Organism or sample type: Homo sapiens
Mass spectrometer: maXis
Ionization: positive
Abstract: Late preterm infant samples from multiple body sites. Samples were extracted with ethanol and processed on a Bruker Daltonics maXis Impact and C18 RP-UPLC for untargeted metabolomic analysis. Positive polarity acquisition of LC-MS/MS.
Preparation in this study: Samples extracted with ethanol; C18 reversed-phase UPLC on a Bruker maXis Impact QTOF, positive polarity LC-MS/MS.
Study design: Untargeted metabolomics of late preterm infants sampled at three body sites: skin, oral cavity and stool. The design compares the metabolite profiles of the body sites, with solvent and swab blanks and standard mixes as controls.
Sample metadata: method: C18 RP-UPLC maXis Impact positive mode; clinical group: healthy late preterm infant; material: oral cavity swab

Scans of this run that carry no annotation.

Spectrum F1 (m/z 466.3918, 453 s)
71.088;9|85.104;22|87.047;5|89.062;100|113.134;5
133.088;78|134.090;6|152.997;5|177.115;28|180.994;24
183.214;6|195.127;8|199.002;7|237.056;5|239.153;7
252.172;15|283.181;12|431.254;14

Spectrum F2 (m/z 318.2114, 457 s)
105.036;35|106.039;21|149.062;87|150.067;73|161.068;10
163.028;9|181.041;10|183.081;21|189.048;13|205.094;21
207.058;27|225.069;13|227.109;21|233.076;27|251.084;47
277.104;23|296.199;12|318.212;100

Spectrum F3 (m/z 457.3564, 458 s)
119.088;1|135.119;2|189.167;6|190.171;1|207.178;14
208.182;2|215.146;3|229.163;11|230.166;2|231.178;2
233.158;7|247.173;4|399.315;2|437.350;6|438.353;3
441.326;1|455.355;7|457.356;100

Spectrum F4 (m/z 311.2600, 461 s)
105.036;33|149.062;100|150.060;3|311.261;38

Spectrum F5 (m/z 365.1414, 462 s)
85.101;6|89.062;7|151.097;6|174.994;6|180.992;5
183.084;5|189.009;4|243.107;6|251.086;6|299.127;5
365.141;100

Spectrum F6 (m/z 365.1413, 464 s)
105.035;5|147.122;4|153.072;4|159.121;4|174.992;4
180.989;3|207.056;3|215.031;7|243.102;3|249.155;3
251.053;7|299.139;5|319.161;8|365.142;100

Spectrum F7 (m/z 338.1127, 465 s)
105.034;45|215.018;19|251.086;17|338.113;100

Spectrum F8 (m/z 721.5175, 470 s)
133.088;1|149.062;1|221.143;1|227.131;1|325.197;1
365.147;1|366.143;1|409.301;1|605.391;1|718.407;1
718.468;1|719.081;1|719.439;2|719.499;2|721.515;100

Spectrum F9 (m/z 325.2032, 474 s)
184.209;9|186.224;100|187.227;9|325.203;17

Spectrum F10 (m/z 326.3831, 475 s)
184.209;2|186.225;22|187.226;2|326.383;100

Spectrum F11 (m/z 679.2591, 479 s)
133.089;4|337.109;50|338.113;10|365.141;100|366.144;22
367.144;4|677.488;33

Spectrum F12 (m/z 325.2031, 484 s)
95.087;14|161.068;13|186.225;100|187.227;17|215.024;18
233.071;14|251.082;31|265.254;18
